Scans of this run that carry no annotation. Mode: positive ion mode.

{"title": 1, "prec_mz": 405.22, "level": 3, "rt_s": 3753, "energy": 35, "peak_list": [[150.9993, 4], [162.9497, 11], [167.0579, 7], [176.9999, 14], [179.1467, 5], [193.0452, 15], [323.1404, 11], [355.2195, 100], [373.1963, 5], [387.1538, 66]]}

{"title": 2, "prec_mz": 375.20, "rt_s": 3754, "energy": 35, "peak_list": [[114.0378, 5], [262.1516, 100], [357.1760, 13]]}

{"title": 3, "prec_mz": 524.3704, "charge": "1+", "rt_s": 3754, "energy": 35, "peak_list": [[184.0301, 22], [185.1956, 5], [506.4598, 43], [507.4606, 100], [515.9052, 5]]}

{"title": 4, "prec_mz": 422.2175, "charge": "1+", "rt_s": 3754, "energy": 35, "peak_list": [[405.1437, 100]]}

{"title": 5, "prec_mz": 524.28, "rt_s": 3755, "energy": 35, "peak_list": [[183.9682, 13], [506.4398, 100]]}

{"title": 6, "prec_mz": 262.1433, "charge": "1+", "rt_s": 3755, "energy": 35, "peak_list": [[177.0560, 100], [178.0980, 87]]}

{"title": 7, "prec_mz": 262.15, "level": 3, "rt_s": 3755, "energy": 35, "peak_list": [[177.0214, 100]]}

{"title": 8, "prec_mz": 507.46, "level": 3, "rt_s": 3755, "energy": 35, "peak_list": [[312.5063, 5], [448.2214, 100]]}

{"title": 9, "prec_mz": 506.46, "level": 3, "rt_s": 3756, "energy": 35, "peak_list": [[162.9975, 5], [311.3031, 8], [323.5560, 8], [447.3193, 100], [448.3884, 32]]}

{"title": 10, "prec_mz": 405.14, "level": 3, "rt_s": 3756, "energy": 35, "peak_list": [[163.0150, 6], [167.0676, 17], [177.0916, 5], [179.0935, 11], [193.0977, 24], [323.2497, 4], [355.1546, 100], [387.2525, 78]]}

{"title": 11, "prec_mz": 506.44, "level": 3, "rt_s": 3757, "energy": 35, "peak_list": [[311.3246, 5], [447.3313, 100]]}

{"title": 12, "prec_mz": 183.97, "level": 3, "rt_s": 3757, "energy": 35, "peak_list": [[82.7664, 31], [85.9045, 100], [124.8661, 37]]}

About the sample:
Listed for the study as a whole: food metagenome, blank sample
Mass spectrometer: LTQ-FT (Thermo Fisher Scientific)
Sample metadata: food: Pork sausage Vienna; organism: food metagenome
Data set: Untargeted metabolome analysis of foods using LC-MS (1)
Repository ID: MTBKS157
